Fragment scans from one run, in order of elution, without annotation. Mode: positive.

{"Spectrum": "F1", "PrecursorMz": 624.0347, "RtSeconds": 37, "m_z": [331.952, 351.957, 393.971, 413.978, 455.988, 475.989, 477.987, 540.005, 541.007, 558.018, 622.030], "RelativeIntensity": [5, 5, 6, 7, 4, 6, 9, 23, 6, 10, 100]}

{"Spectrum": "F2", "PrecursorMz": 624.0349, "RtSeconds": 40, "m_z": [393.967, 413.971, 455.984, 475.991, 477.985, 540.004, 558.015, 622.028], "RelativeIntensity": [6, 5, 6, 6, 8, 18, 7, 100]}

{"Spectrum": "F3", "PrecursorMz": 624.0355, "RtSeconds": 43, "m_z": [393.966, 477.988, 540.004, 558.019, 622.030], "RelativeIntensity": [7, 8, 15, 5, 100]}

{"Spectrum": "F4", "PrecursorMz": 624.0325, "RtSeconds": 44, "m_z": [393.968, 475.994, 477.988, 540.005, 558.014, 622.029], "RelativeIntensity": [6, 6, 8, 13, 6, 100]}

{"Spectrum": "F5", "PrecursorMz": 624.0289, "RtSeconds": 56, "m_z": [475.993, 477.987, 540.005, 622.029], "RelativeIntensity": [4, 7, 15, 100]}

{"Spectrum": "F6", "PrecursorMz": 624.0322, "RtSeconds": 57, "m_z": [455.988, 477.988, 540.004, 558.014, 622.029], "RelativeIntensity": [4, 6, 15, 5, 100]}

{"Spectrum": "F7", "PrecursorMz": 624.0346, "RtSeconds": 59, "m_z": [393.969, 477.989, 540.006, 558.013, 622.029], "RelativeIntensity": [5, 6, 15, 6, 100]}

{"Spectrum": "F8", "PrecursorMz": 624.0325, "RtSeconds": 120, "m_z": [393.970, 455.984, 477.987, 540.004, 558.018, 622.029], "RelativeIntensity": [4, 5, 9, 17, 7, 100]}

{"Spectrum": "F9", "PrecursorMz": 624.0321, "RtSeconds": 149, "m_z": [393.971, 413.975, 455.985, 475.992, 477.988, 540.005, 558.017, 622.030], "RelativeIntensity": [5, 5, 5, 7, 8, 13, 6, 100]}

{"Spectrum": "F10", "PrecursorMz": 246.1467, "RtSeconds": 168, "m_z": [93.071, 124.112, 125.113, 246.146], "RelativeIntensity": [6, 61, 12, 100]}

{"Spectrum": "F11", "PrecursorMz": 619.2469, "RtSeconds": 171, "m_z": [163.037, 207.064, 247.930, 274.938, 289.943, 311.946, 331.953, 351.962, 373.961, 393.973, 394.953, 413.973, 414.961, 415.968, 455.985, 475.991, 477.984, 478.985, 540.003, 558.013], "RelativeIntensity": [6, 9, 7, 7, 7, 7, 8, 13, 7, 22, 7, 9, 9, 9, 23, 14, 34, 11, 100, 26]}

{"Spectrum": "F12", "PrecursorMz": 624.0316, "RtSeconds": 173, "m_z": [137.059, 163.075, 175.075, 325.140, 475.998, 477.990, 540.006, 558.015, 622.029], "RelativeIntensity": [7, 5, 17, 5, 5, 7, 21, 8, 100]}

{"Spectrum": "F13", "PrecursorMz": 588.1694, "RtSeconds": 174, "m_z": [121.064, 177.017, 195.025, 205.010, 297.073, 298.076, 307.042, 335.035, 353.048, 427.102, 455.090, 473.106, 474.108, 475.110], "RelativeIntensity": [6, 18, 6, 5, 100, 23, 6, 21, 23, 13, 11, 90, 41, 11]}

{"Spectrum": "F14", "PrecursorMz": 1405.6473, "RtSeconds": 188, "m_z": [97.028, 115.077, 127.038, 145.048, 146.050, 161.131, 163.058, 253.194, 271.204, 289.084, 289.214, 290.217, 325.111, 326.110, 415.319, 416.322, 433.330, 434.327, 451.268, 452.266, 577.368, 595.383, 596.381, 757.428], "RelativeIntensity": [7, 7, 11, 36, 7, 4, 38, 6, 18, 6, 100, 27, 23, 4, 8, 5, 27, 7, 20, 5, 4, 19, 7, 5]}

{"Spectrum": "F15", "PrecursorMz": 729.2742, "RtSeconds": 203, "m_z": [127.039, 131.048, 137.059, 147.079, 163.072, 175.037, 175.073, 207.063, 208.066, 351.107, 369.111], "RelativeIntensity": [4, 5, 18, 5, 8, 27, 37, 100, 18, 4, 7]}

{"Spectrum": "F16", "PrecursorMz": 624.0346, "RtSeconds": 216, "m_z": [393.969, 415.969, 455.984, 477.989, 540.003, 541.004, 558.018, 622.031], "RelativeIntensity": [6, 5, 5, 10, 19, 5, 8, 100]}

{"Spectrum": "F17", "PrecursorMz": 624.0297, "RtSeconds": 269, "m_z": [331.949, 393.969, 455.988, 477.992, 540.002, 558.011, 622.030, 624.036], "RelativeIntensity": [5, 6, 4, 4, 16, 7, 100, 5]}

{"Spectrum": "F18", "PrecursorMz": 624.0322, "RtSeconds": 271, "m_z": [393.966, 455.983, 475.994, 477.989, 540.007, 558.013, 622.031, 624.033], "RelativeIntensity": [4, 4, 4, 7, 16, 6, 100, 5]}

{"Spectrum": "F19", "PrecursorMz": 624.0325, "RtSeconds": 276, "m_z": [393.970, 413.977, 477.986, 540.005, 558.014, 622.030], "RelativeIntensity": [4, 4, 5, 15, 6, 100]}

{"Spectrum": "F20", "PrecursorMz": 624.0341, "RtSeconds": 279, "m_z": [475.995, 477.986, 540.005, 558.020, 622.029], "RelativeIntensity": [5, 9, 21, 6, 100]}

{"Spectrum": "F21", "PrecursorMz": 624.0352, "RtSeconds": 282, "m_z": [331.955, 393.971, 455.980, 475.992, 477.987, 540.006, 541.011, 558.018, 622.030], "RelativeIntensity": [6, 5, 5, 6, 9, 15, 5, 5, 100]}

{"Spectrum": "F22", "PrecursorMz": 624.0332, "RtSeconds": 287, "m_z": [393.969, 415.981, 455.984, 477.987, 540.004, 558.021, 622.030], "RelativeIntensity": [7, 4, 8, 6, 15, 7, 100]}

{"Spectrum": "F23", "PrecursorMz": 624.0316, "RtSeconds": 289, "m_z": [331.953, 415.968, 475.990, 477.988, 540.003, 558.014, 622.028], "RelativeIntensity": [4, 4, 4, 7, 15, 6, 100]}

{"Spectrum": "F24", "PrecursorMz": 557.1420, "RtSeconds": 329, "m_z": [153.014, 165.017, 166.019, 183.028, 191.033, 273.073, 274.076, 285.074, 286.078, 287.075], "RelativeIntensity": [6, 100, 18, 8, 8, 39, 14, 54, 9, 5]}

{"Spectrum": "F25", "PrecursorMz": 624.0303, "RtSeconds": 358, "m_z": [289.939, 393.967, 413.979, 415.974, 477.985, 540.006, 558.016, 622.029], "RelativeIntensity": [6, 5, 5, 5, 8, 17, 5, 100]}

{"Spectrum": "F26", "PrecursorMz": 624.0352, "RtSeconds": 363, "m_z": [393.974, 413.977, 415.973, 475.993, 477.989, 540.004, 558.012, 622.028], "RelativeIntensity": [5, 5, 5, 5, 6, 17, 4, 100]}

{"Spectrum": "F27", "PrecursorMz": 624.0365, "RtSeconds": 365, "m_z": [351.956, 393.969, 455.987, 475.991, 477.987, 540.005, 558.014, 622.029, 624.033], "RelativeIntensity": [5, 6, 7, 4, 7, 17, 7, 100, 4]}

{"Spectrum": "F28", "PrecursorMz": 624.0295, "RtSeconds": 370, "m_z": [331.956, 455.990, 477.994, 540.003, 558.014, 622.030, 624.036], "RelativeIntensity": [4, 6, 5, 16, 5, 100, 4]}

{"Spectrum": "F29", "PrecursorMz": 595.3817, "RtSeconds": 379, "m_z": [155.062, 595.380], "RelativeIntensity": [3, 100]}

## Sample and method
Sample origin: Capsicum annuum
MS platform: maXis
Material: fruit
Method: maXis QTOF, C18, positive mode
Dataset: 3D Nightshade MaXis
MassIVE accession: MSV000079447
